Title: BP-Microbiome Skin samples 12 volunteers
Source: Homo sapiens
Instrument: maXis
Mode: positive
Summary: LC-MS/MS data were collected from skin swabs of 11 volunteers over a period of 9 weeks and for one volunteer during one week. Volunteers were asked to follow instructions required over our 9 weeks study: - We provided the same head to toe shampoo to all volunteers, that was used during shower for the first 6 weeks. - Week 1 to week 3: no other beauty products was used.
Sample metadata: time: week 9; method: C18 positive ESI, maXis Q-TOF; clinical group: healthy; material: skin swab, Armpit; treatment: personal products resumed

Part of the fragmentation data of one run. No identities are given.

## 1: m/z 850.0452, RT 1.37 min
top [above 70% of base peak]: 807.9947. high [30-70%]: 227.9274 564.9799 583.9807 850.0478. mid [10-30%]: 175.9894 237.9573 248.9209 256.9733 294.8688 299.9356 307.9796 329.0579 351.9779 360.9517 379.0136 407.8240 451.9500 470.8380 471.9558 472.9280 482.0152 513.0186 523.9409 563.9786 564.9468 577.8192 610.7896 655.9997 675.9780 676.9552 698.9767 712.7454 731.8072 790.9937 808.9684.

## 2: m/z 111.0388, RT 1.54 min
top [above 70% of base peak]: 79.0178 88.0164 89.0246 89.9385 96.0121 99.0135. high [30-70%]: 91.9518.

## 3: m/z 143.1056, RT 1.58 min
top [above 70% of base peak]: 111.0380. high [30-70%]: 107.0860 118.9527 125.0954 143.1046.

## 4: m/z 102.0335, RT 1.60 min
top [above 70% of base peak]: 79.0178 90.5238.

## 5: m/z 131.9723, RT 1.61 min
top [above 70% of base peak]: 113.9610. high [30-70%]: 88.0183 110.0146 113.0651 118.0503. mid [10-30%]: 114.0437 114.0629 114.0989.

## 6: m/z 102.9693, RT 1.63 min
top [above 70% of base peak]: 88.0220. high [30-70%]: 79.0213 102.9729.

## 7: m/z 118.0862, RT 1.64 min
top [above 70% of base peak]: 118.0854. mid [10-30%]: 98.5156.

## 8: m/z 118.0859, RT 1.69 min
top [above 70% of base peak]: 118.0873. high [30-70%]: 117.9674. mid [10-30%]: 116.9620 118.1108.

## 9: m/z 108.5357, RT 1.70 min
top [above 70% of base peak]: 87.0029 89.9592 90.9423. high [30-70%]: 107.0140.

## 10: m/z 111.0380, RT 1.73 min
top [above 70% of base peak]: 88.0052 97.0257 99.0159 102.0329. high [30-70%]: 87.0048 92.9399 96.0093 100.0328 109.0388. mid [10-30%]: 88.0313.

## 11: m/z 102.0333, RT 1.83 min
top [above 70% of base peak]: 79.0161 88.0239 97.0297 100.0328. mid [10-30%]: 100.0845.

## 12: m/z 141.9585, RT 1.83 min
top [above 70% of base peak]: 75.0229 85.0265 102.0310 115.0821 124.0824. high [30-70%]: 106.9482 125.0142.

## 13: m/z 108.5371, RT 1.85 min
top [above 70% of base peak]: 87.0028 96.0101. high [30-70%]: 95.0116 98.0112. mid [10-30%]: 89.9630.

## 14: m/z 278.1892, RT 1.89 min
top [above 70% of base peak]: 117.0674 127.0764 204.1039 219.9757. high [30-70%]: 111.1182 233.1459 234.1304 235.9682 242.9974 254.9822 272.2115.

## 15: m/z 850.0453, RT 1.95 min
top [above 70% of base peak]: 563.9735 808.0019. high [30-70%]: 227.9302 228.1463 245.9439 258.9623 287.9966 299.9320 300.9726 321.9386 328.8305 337.9810 352.7874 359.9400 426.0973 432.9528 467.1740 567.6855 809.0051 850.0442. mid [10-30%]: 200.0543 232.9212 247.9306 248.9145 298.9207 301.9390 337.9518 372.8235 431.9524 464.8095 576.6583 646.4268 676.9901 678.0911 695.9786 746.6537.

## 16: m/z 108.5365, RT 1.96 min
top [above 70% of base peak]: 98.5125. mid [10-30%]: 89.5185 90.5276 90.9461 97.5127 99.5165 104.9918.

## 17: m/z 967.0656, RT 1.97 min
top [above 70% of base peak]: 250.9100 922.0123. high [30-70%]: 324.9166 350.9714 367.1833 482.9841 488.9572 565.9626 642.5156 677.9822 678.9557 754.9930 789.9612 789.9982 817.0282 826.8879 877.3916 880.0021 897.1272 901.4791 922.1160 922.2427 922.9969. mid [10-30%]: 297.9590 419.9153 447.2439 531.4707 537.2885 721.9932 795.2646 820.2020 821.7285 924.0426 925.0097 927.5992. low [below 10%]: 186.9216.

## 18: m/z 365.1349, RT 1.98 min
top [above 70% of base peak]: 151.0912 210.9854 307.0694 318.8855 331.2248 332.0719 335.2055. high [30-70%]: 82.9460 162.0669 261.1068 306.8953 324.9560 359.2501. low [below 10%]: 94.8933 114.8688.

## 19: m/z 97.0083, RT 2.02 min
top [above 70% of base peak]: 79.0001.

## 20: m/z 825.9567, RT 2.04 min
top [above 70% of base peak]: 825.9646. high [30-70%]: 677.9769. mid [10-30%]: 233.0455 234.0602 263.8959 291.9435 309.1980 319.9797 321.9456 338.6756 349.9888 357.9136 380.8925 417.9256 428.1636 428.9249 446.6849 449.9089 467.9304 469.9105 511.0074 545.9396 559.9111 575.8706 581.9232 589.8362 665.0573 671.0071 692.1080 694.1911 694.9560 695.9520 722.0251 774.9066 822.0360 824.0549.

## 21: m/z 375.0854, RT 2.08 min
top [above 70% of base peak]: 219.0105 347.0848. high [30-70%]: 97.9914 102.1293 131.9720 141.0405 149.0578 157.0027 170.9805 171.9854 173.0062 176.0036 185.0267 197.0125 199.0925 201.0537 202.0556 221.0412 237.0534 239.9545 243.0022 243.0810 255.0012 262.9926 267.0768 288.0776 291.0883 309.0828 311.0650 317.0847 318.1015 324.0787 329.0721 331.2032 346.1393 356.1634.

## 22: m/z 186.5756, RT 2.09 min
top [above 70% of base peak]: 166.0602. high [30-70%]: 141.0925 142.0196 153.1262 157.0575 158.8965 169.0882 175.0654 182.9746 184.0740 185.0213. mid [10-30%]: 95.0813 111.0826 125.9851 139.9778 156.0328 157.0774 165.0440 174.0511. low [below 10%]: 84.0687 174.0694.

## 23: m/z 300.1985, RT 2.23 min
top [above 70% of base peak]: 283.1729. high [30-70%]: 133.0843 134.0884 137.0597 177.1147 181.0598 223.1389 225.1031 254.8554 255.1284 259.0297 265.1604. mid [10-30%]: 267.1517.

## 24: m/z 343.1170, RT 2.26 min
top [above 70% of base peak]: 343.1160. high [30-70%]: 86.0986 120.0676 125.0543 151.0401 163.0353 163.0759 193.0511 264.9598 272.0150 298.9381 301.2144 305.1048 317.2373. mid [10-30%]: 106.0354 269.9958 335.2168 340.1997. low [below 10%]: 77.0563 185.0457.

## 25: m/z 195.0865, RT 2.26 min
top [above 70% of base peak]: 89.0602. high [30-70%]: 133.0866 134.0907 138.0643 151.0939 170.9469 179.0406 179.0699 182.0294.

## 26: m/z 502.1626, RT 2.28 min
top [above 70% of base peak]: 213.1075 236.1607 285.1633 317.0780 417.1422 428.8432 454.0725 459.9370 475.5819. high [30-70%]: 137.0511 138.9496 203.0687 206.0598 217.0871 276.0758 283.1661 283.1929 284.9217 303.1288 343.1577 369.1137 389.0879 409.0454 437.9685 460.9309 471.0970 486.2493. mid [10-30%]: 137.9859 299.1444. low [below 10%]: 310.6753.

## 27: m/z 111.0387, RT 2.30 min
top [above 70% of base peak]: 99.0122 102.0330. high [30-70%]: 87.0029. mid [10-30%]: 100.0885.

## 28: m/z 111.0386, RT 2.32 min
top [above 70% of base peak]: 99.0131. high [30-70%]: 87.0011 100.0786 101.0095. mid [10-30%]: 74.9748. low [below 10%]: 96.8848 99.0748.

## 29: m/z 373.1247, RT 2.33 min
top [above 70% of base peak]: 357.2111. high [30-70%]: 173.0848 226.8661 250.0858 276.1616 277.0675 284.0833 293.0317 311.0502 331.2106. mid [10-30%]: 174.9203. low [below 10%]: 76.0839.

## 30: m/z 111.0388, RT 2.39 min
top [above 70% of base peak]: 87.0048 96.0063 99.0108. high [30-70%]: 79.0161 100.0309.
